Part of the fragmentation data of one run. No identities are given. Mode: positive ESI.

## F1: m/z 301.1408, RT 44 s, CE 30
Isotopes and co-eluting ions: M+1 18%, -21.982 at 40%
95.130	11
117.006	11
147.867	13
152.144	10
164.982	19
164.994	14
165.032	14
172.205	12
234.819	16
301.140	100

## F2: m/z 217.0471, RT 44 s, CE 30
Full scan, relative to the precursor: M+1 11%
78.065	49
80.948	69
86.000	59
139.062	62
164.978	100

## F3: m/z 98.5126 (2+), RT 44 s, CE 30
55.055	7
56.966	13
71.941	4
72.938	21
74.998	9
77.999	21
79.055	11
81.071	43
86.506	17
87.005	100
87.506	3
96.010	3
108.958	2
112.967	16
113.964	87
131.974	19
164.983	3

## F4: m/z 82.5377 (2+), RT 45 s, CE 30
55.055	2
58.999	7
59.522	18
62.025	8
68.527	3
71.030	100
71.530	12
80.035	8
100.025	9
164.983	3

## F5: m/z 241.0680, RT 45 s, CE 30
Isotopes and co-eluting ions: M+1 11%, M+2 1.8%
55.599	41
164.980	100
166.655	57
185.327	56
235.969	59

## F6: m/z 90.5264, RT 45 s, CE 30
53.892	7
54.084	6
56.966	100
62.983	16
79.019	13
84.044	7

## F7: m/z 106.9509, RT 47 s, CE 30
60.045	97
60.082	100
71.072	88
71.881	81

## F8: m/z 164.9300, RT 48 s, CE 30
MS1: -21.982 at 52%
62.983	94
66.065	5
107.122	6
164.930	100

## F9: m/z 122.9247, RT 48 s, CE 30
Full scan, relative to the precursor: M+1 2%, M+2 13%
55.649	45
65.156	41
65.376	41
66.671	42
67.804	44
72.587	38
80.375	42
81.045	100
92.618	93
119.087	62

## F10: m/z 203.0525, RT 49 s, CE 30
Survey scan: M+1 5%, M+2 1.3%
70.066	36
99.963	18
116.071	20
123.157	15
164.987	38
170.991	15
203.053	100

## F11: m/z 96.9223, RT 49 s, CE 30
55.055	34
69.034	59
69.086	20
79.055	58
96.922	100

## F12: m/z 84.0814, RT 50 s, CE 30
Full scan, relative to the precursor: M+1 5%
53.045	15
56.050	100
73.010	21
84.081	21

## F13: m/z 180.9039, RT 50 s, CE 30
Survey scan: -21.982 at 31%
68.896	28
89.984	22
95.003	22
96.996	30
164.985	42
165.039	35
180.904	100

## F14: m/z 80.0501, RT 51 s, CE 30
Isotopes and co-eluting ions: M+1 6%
53.039	1
63.999	1
80.050	100

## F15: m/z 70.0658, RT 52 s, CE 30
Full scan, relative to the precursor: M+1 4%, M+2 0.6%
68.050	2
70.066	100

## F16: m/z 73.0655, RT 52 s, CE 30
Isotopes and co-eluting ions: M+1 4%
53.003	5
53.039	3
55.001	2
55.019	3
55.055	97
56.050	5
56.058	14
57.058	30
66.418	2
66.864	2
73.066	100

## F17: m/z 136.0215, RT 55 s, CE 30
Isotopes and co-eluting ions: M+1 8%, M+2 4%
109.011	2
136.022	100

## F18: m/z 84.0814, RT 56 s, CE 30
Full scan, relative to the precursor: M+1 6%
56.050	100
71.953	21
84.082	30

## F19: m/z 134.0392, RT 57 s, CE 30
58.996	4
60.987	6
74.025	9
74.932	6
78.998	8
86.991	4
88.022	100
90.056	4
91.059	7
92.901	8
93.013	6
97.008	5
102.013	8
111.024	16
120.024	25
134.039	8

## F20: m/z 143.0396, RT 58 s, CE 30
55.055	4
60.045	5
60.987	40
78.998	22
84.960	36
97.008	9
102.013	33
120.024	100
124.938	4

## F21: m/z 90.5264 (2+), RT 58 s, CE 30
56.966	100
58.506	13
65.039	4
67.511	17
72.029	4
72.045	3
72.082	14
72.938	2
73.049	8
76.516	8
79.019	12
85.961	2
88.024	3
159.761	2
164.988	3
176.926	2

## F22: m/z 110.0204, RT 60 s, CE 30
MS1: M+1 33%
67.055	3
72.938	5
74.998	3
78.000	18
87.005	100
96.010	3

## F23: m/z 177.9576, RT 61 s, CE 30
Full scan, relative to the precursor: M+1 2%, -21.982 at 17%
97.038	8
118.921	51
121.084	11
136.022	47
136.931	100
144.100	10
154.942	56
163.045	43
164.986	17
172.953	15

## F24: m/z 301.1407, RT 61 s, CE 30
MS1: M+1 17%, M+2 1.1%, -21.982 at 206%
164.989	100
199.029	63
247.022	59
301.139	89

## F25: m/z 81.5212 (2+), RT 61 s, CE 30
52.079	6
53.040	9
55.562	6
56.966	59
58.070	9
59.522	11
61.087	6
63.007	15
65.168	6
65.498	7
65.994	60
67.511	6
71.030	28
74.699	6
79.055	100
83.678	7
107.306	9

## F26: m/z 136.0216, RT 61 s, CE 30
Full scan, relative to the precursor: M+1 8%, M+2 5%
109.011	3
136.022	100

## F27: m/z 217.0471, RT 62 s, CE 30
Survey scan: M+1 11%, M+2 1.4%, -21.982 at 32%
74.504	60
86.422	52
93.172	55
164.982	100
176.102	58
185.552	64

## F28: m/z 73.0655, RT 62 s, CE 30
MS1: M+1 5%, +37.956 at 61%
53.003	6
55.055	28
57.058	3
65.957	3
67.930	3
73.066	100

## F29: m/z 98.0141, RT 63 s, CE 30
56.943	3
56.966	12
65.993	3
71.930	2
71.941	8
72.938	23
74.998	12
77.999	20
81.071	3
84.004	2
86.007	3
87.005	100
90.948	3
96.010	4

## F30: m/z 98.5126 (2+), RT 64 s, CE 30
56.966	10
65.993	2
71.941	4
72.938	21
74.998	9
77.501	3
77.999	21
79.055	8
81.071	26
86.506	14
87.005	94
87.506	4
90.948	4
96.010	5
108.959	7
112.967	13
113.964	100
114.967	3
131.974	22

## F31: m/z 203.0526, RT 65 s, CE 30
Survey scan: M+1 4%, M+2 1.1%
85.029	55
138.965	71
164.959	64
164.970	88
179.992	100
181.117	75

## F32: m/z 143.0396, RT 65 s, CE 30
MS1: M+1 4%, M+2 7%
55.055	2
56.943	3
60.987	36
72.938	4
78.998	19
84.960	43
97.008	9
102.014	33
120.024	100

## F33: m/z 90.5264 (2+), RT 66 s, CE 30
56.966	100
58.505	8
67.511	16
70.013	6
72.082	10
72.938	14
73.049	7
76.516	3
79.019	10
88.024	2

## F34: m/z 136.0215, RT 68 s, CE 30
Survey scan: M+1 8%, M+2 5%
109.011	2
136.022	100

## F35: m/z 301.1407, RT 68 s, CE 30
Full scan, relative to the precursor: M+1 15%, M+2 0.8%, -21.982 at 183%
164.934	20
164.979	19
164.992	34
285.731	24
301.140	100

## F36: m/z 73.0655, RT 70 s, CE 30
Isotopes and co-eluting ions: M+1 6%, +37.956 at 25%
53.003	5
53.163	1
55.019	4
55.055	21
55.563	1
58.042	2
60.167	2
63.189	2
63.576	2
64.261	2
66.935	2
67.623	2
73.066	100

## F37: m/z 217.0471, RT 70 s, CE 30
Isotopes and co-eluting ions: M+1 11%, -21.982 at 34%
121.151	66
134.166	51
164.982	100
165.009	57
165.031	56
205.031	60

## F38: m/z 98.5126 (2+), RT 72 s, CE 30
55.055	8
56.943	7
56.966	14
57.034	3
71.050	5
71.941	5
72.938	18
74.998	9
77.501	3
77.999	18
79.055	32
81.071	100
86.506	11
87.005	88
87.506	4
96.010	4
108.959	6
112.967	15
113.964	95
131.974	22

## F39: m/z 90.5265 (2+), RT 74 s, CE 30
56.966	100
58.505	4
63.009	3
65.039	8
67.511	21
70.013	4
71.930	4
72.082	14
72.938	54
73.048	16
76.516	9
79.019	12
80.677	2
88.024	3
105.791	2
164.992	3

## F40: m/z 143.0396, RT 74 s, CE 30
55.055	3
56.943	10
57.944	3
60.045	3
60.987	34
69.071	2
72.938	12
73.938	3
78.998	17
83.086	9
84.960	100
97.008	8
102.013	28
113.964	3
114.966	4
120.024	80

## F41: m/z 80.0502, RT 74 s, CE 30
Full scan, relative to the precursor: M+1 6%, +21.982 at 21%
53.040	2
56.966	2
61.012	2
63.999	9
65.002	1
65.994	1
80.050	100

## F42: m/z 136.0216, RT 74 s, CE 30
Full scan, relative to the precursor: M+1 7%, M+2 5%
109.011	2
136.022	100

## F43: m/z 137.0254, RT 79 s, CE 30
94.041	48
110.035	69
114.083	9
119.036	64
137.025	100

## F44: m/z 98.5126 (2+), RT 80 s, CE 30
55.055	4
56.943	2
56.966	11
57.034	2
71.050	3
71.941	5
72.938	22
74.998	10
77.501	3
78.000	20
79.055	13
81.071	43
84.004	2
86.506	12
87.005	91
87.506	5
90.948	3
96.010	5
108.959	6
112.967	14
113.964	100
131.975	25

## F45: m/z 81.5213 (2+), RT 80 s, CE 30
53.039	23
56.966	34
58.506	4
59.727	4
61.255	4
62.025	3
63.007	19
63.072	4
65.994	54
67.511	11
71.030	18
73.390	4
79.055	100
105.416	4
112.598	4
127.689	5

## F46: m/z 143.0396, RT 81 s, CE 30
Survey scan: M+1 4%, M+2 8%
55.055	3
56.943	3
57.943	2
60.987	48
72.938	3
78.998	19
84.960	62
97.008	10
102.014	40
120.024	100

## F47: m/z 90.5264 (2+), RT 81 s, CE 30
56.966	100
58.505	7
65.039	3
67.511	18
72.082	5
72.938	15
73.049	7
76.516	7
79.019	8
88.024	2
113.964	2

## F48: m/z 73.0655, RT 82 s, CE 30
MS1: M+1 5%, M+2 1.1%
53.003	4
55.055	16
57.034	2
63.105	2
66.431	2
73.066	100

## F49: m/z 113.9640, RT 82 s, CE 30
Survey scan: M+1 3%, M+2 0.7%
69.071	2
72.938	100
79.055	6
113.964	7

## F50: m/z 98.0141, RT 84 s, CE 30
56.943	3
56.966	9
65.993	2
71.930	2
71.941	7
72.938	23
74.998	11
77.999	22
81.071	3
86.007	4
87.005	100
90.948	3
96.010	3

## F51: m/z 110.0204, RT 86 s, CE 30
67.055	4
68.983	3
72.938	5
74.998	4
77.999	23
87.005	100
96.010	4

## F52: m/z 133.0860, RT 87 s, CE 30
69.071	2
72.938	2
73.066	4
86.097	100
87.100	35
90.056	2
92.901	2

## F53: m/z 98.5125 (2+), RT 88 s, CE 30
55.055	4
56.943	3
56.966	10
65.993	3
71.941	7
72.938	23
74.998	11
77.501	3
77.999	22
79.055	13
81.071	43
86.506	10
87.005	85
87.506	5
90.948	2
96.010	4
108.958	6
112.967	15
113.964	100
114.966	4
131.974	21

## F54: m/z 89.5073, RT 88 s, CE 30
56.966	6
72.045	100
72.082	5
72.938	6
73.049	4
87.005	6

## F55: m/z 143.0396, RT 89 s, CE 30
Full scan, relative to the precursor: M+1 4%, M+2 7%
55.055	4
56.943	4
60.045	4
60.987	44
72.938	3
78.998	18
84.960	59
97.008	7
102.014	31
120.024	100

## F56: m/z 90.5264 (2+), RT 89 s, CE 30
56.966	100
58.506	8
67.511	18
72.081	5
72.938	15
73.049	6
76.516	6
79.019	9
88.024	3
164.987	2

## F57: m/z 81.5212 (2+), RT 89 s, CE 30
53.039	19
54.445	3
56.966	50
60.959	5
63.007	25
64.015	6
64.987	5
65.994	70
67.739	4
70.132	4
71.030	27
72.004	4
79.055	100
86.860	4
87.419	4
111.002	5
111.956	4
142.628	5
146.595	4

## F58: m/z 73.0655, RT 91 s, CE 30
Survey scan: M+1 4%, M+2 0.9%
53.003	5
55.055	11
61.340	2
68.221	2
69.286	2
73.066	100

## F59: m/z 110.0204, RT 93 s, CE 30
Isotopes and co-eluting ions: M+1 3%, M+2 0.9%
67.055	3
71.941	2
72.938	5
74.998	4
77.999	22
87.005	100
96.010	5

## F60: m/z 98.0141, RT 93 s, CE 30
56.943	3
56.966	9
65.993	3
71.941	6
72.938	22
74.998	11
77.999	18
81.071	3
86.007	4
87.005	100
90.948	3
96.010	4

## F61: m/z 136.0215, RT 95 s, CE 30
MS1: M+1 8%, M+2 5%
109.011	2
136.022	100

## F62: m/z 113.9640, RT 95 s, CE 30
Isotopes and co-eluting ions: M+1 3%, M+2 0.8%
72.938	100
79.055	5
96.081	5
113.964	6

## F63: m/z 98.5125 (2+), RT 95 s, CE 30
55.055	3
56.966	9
71.941	5
72.938	21
74.998	7
77.501	5
77.999	22
79.018	2
79.055	11
81.071	28
86.506	9
87.005	85
87.506	7
96.010	3
108.959	7
112.967	13
113.964	100
114.966	3
131.974	20

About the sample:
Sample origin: Homo sapiens
Instrument: Thermo Q Exactive Orbitrap
Strain: T24 bladder cancer cell line
Method: positive mode, reversed phase
Material: cultured cells
Treatment: normoxia (control)
Time: 24 h
Run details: sample source: T24 cells
Dataset: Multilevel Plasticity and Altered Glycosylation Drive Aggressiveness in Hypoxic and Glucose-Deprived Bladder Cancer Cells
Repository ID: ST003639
